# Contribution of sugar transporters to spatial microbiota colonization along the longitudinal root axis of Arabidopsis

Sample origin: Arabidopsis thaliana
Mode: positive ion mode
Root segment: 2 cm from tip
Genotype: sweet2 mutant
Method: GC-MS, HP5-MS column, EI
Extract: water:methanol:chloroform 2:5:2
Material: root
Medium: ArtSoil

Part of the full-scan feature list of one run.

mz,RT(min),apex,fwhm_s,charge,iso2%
163.0,5.14,2.5e4,1,1,14
176.1,5.15,6.3e4,1,1,12
146.1,5.15,5.3e4,1,-,-
151.0,5.16,3.6e5,1,1,8
258.0,5.16,7.8e4,1,1,9
204.1,5.16,7.4e4,1,1,8
131.0,5.16,7.1e4,2,-,-
110.0,5.16,6.4e4,2,1,-
66.0,5.16,5.4e4,2,-,-
135.0,5.16,3.1e4,2,-,-
192.0,5.16,2.7e4,1,1,9
155.0,5.16,2.7e4,1,1,-
94.6,5.16,2.4e4,1,-,-
64.0,5.16,2.4e4,1,-,-
162.0,5.16,2.2e4,1,-,-
166.0,5.16,2.1e4,1,1,5
138.0,5.16,2.0e4,1,-,-
137.0,5.16,2.0e4,1,-,-
133.0,5.16,1.9e4,2,-,-
208.0,5.16,1.7e4,1,1,8
88.0,5.16,1.6e4,2,-,-
100.0,5.16,1.5e4,2,-,-
132.0,5.16,1.3e4,2,-,-
81.0,5.16,1.3e4,2,-,-
171.1,5.16,6.4e5,1,1,8
186.1,5.16,4.1e4,1,1,9
99.0,5.16,1.0e4,1,-,-
117.0,5.27,1.1e4,2,-,-
191.0,5.27,5.7e4,1,1,9
159.0,5.33,1.2e4,1,-,-
184.0,5.34,5.8e5,1,1,4
77.0,5.34,5.1e5,2,-,-
134.0,5.34,4.6e5,1,1,4
214.0,5.34,3.0e5,1,1,5
229.1,5.34,1.2e5,1,1,5
103.0,5.34,1.0e5,1,1,-
143.0,5.34,7.7e4,1,1,5
140.0,5.34,5.6e4,1,1,-
120.0,5.34,4.4e4,1,1,4
118.0,5.34,2.8e4,1,-,-
91.0,5.34,2.4e4,1,-,-
76.0,5.34,2.4e4,2,-,-
90.0,5.34,2.0e4,1,-,-
100.0,5.34,1.4e4,1,-,-
73.1,5.38,5.1e5,2,1,22
200.0,5.38,3.8e5,1,1,4
89.0,5.38,5.4e4,1,-,-
108.0,5.38,5.3e4,1,1,-
88.0,5.38,3.7e4,1,-,-
199.1,5.38,3.6e4,2,-,-
80.0,5.38,3.2e4,1,-,-
81.0,5.38,2.3e4,1,1,10
157.0,5.38,1.7e4,1,1,-
119.1,5.38,1.7e4,1,-,-
104.0,5.38,1.4e4,2,-,-
156.0,5.38,1.3e4,1,-,-
125.0,5.38,1.3e4,1,-,-
177.1,5.38,1.2e4,1,1,10
123.0,5.38,1.2e4,1,-,-
96.0,5.38,1.0e4,1,-,-
216.0,5.38,9.9e3,1,1,7
191.1,5.40,5.0e4,1,1,-
103.0,5.40,3.6e4,1,-,-
281.0,5.41,1.7e5,1,1,18
133.0,5.41,2.7e4,2,-,-
249.0,5.41,1.3e4,1,-,-
221.1,5.42,3.0e5,1,1,13
263.1,5.42,7.1e4,1,1,-
205.0,5.42,2.8e4,1,1,-
265.0,5.42,2.7e4,1,1,18
207.0,5.42,2.5e4,2,1,13
175.0,5.42,2.1e4,1,-,-
262.1,5.42,1.8e4,1,-,-
189.0,5.42,1.3e4,1,-,-
160.0,5.42,1.2e4,1,-,-
132.0,5.48,1.4e4,2,-,-
71.1,5.52,3.3e4,1,-,-
85.1,5.52,2.5e4,1,-,-
70.1,5.52,1.4e4,2,-,-
155.0,5.53,1.1e4,1,1,-
81.0,5.53,9.2e3,2,1,-
117.0,5.55,1.3e4,1,-,-
113.0,5.58,3.0e4,1,1,-
281.0,5.64,8.4e4,1,1,18
265.0,5.64,9.6e3,1,1,24
85.1,5.67,1.5e4,1,-,-
71.1,5.76,3.5e4,1,-,-
70.1,5.76,1.5e4,2,-,-
113.1,5.76,1.1e4,1,1,-
102.1,5.82,2.7e4,3,-,-
131.0,5.88,6.0e4,2,-,-
152.0,5.95,2.2e5,1,1,5
166.1,5.95,3.5e4,1,-,-
167.1,5.95,2.9e4,1,1,5
122.0,5.95,1.2e4,1,1,-
207.0,5.97,3.6e5,1,1,13
295.1,5.97,1.0e5,1,1,19
191.0,5.97,2.1e4,1,1,-
279.1,5.97,1.3e4,1,1,30
151.0,6.14,1.2e4,1,1,5
71.1,6.14,4.6e4,1,-,-
85.1,6.14,3.3e4,2,-,-
70.1,6.14,1.4e4,3,-,-
84.1,6.14,1.2e4,2,-,-
113.1,6.14,9.8e3,2,-,-
207.0,6.17,7.3e5,1,1,12
73.1,6.17,3.3e5,2,1,-
295.1,6.17,2.0e5,1,1,18
191.0,6.17,3.8e4,1,1,-
279.1,6.17,2.5e4,1,-,-
133.0,6.17,1.5e4,2,-,-
193.0,6.17,1.4e4,2,1,9
189.0,6.17,1.3e4,2,1,-
247.0,6.17,1.2e4,1,-,-
263.0,6.17,9.2e3,1,1,-
199.0,6.18,7.0e4,1,1,5
110.0,6.18,2.3e4,2,-,-
71.1,6.21,1.8e4,2,-,-
85.1,6.21,1.2e4,2,-,-
66.0,6.22,2.6e4,2,-,-
192.0,6.22,1.2e4,1,-,-
117.1,6.22,1.8e5,1,1,5
190.1,6.22,4.9e4,1,-,-
191.1,6.22,4.7e4,1,-,-
219.1,6.22,1.7e4,1,1,11
133.0,6.22,1.5e4,2,-,-
88.0,6.22,1.3e4,1,-,-
117.0,6.31,1.2e4,2,-,-
173.1,6.32,2.4e4,1,1,6
177.0,6.37,1.7e4,1,1,10
205.0,6.37,1.2e4,1,1,-
133.0,6.37,1.0e4,2,-,-
201.1,6.46,1.2e4,1,1,5
154.0,6.57,1.5e4,2,1,6
201.1,6.62,5.7e4,1,1,6
83.1,6.62,2.0e4,1,-,-
117.0,6.62,1.2e4,2,-,-
145.0,6.62,1.2e4,1,-,-
159.0,6.62,1.1e4,1,-,-
113.1,6.63,9.7e3,2,1,-
71.1,6.63,2.3e4,1,-,-
85.1,6.63,1.4e4,2,-,-
244.0,6.67,1.8e4,1,1,8
151.0,6.67,1.0e4,1,-,-
187.1,6.68,3.4e4,1,1,5
103.0,6.68,2.8e4,2,1,17
116.1,6.69,8.7e4,1,1,-
225.0,6.86,1.4e4,1,1,13
240.0,6.86,1.2e4,1,1,8
155.0,6.86,1.1e4,2,1,10
102.0,6.87,2.0e4,1,-,-
87.1,6.88,2.2e4,1,-,-
81.1,6.88,1.1e4,1,-,-
169.1,6.88,4.3e4,1,1,-
83.1,6.88,4.1e4,1,1,-
97.1,6.88,4.0e4,1,1,5
154.1,6.88,3.8e4,1,-,-
82.1,6.88,1.8e4,1,-,-
126.0,6.88,1.7e4,2,-,-
139.1,6.88,1.6e4,2,-,-
96.1,6.88,1.4e4,1,-,-
122.1,6.88,1.1e4,1,-,-
67.0,6.88,1.1e4,1,-,-
124.1,6.88,1.1e4,1,-,-
95.1,6.88,1.0e4,1,-,-
281.0,6.92,2.4e4,1,1,17
228.0,6.93,1.2e4,1,1,5
83.1,6.94,4.1e4,1,-,-
97.1,6.94,3.5e4,1,1,-
87.1,6.94,2.0e4,1,-,-
126.0,6.94,1.6e4,2,-,-
96.1,6.94,1.5e4,1,-,-
82.0,6.94,1.4e4,1,-,-
67.0,6.94,1.1e4,1,-,-
81.1,6.94,1.0e4,2,-,-
169.1,6.95,3.9e4,1,1,-
154.1,6.95,3.8e4,1,1,-
139.1,6.95,1.6e4,1,1,-
124.1,6.95,1.1e4,1,1,-
251.1,6.98,1.1e4,2,-,-
84.1,6.99,7.7e4,2,1,-
265.1,6.99,5.3e4,2,1,6
226.1,6.99,3.8e4,2,1,5
183.1,6.99,3.6e4,2,-,-
211.1,6.99,1.9e4,2,-,-
142.1,6.99,1.8e4,2,-,-
225.0,7.04,9.7e3,1,-,-
152.0,7.08,6.5e4,1,1,5
167.1,7.08,2.3e4,1,1,6
73.1,7.13,2.4e6,2,1,10
100.0,7.13,3.4e5,2,1,17
86.0,7.13,3.3e5,1,1,15
72.0,7.13,2.9e5,2,-,-
89.0,7.13,2.5e5,2,1,5
103.0,7.13,2.1e5,1,1,14
119.0,7.13,7.7e4,1,1,8
70.0,7.13,6.7e4,2,-,-
130.0,7.13,4.9e4,2,-,-
115.0,7.13,4.5e4,1,-,-
66.0,7.13,4.3e4,2,-,-
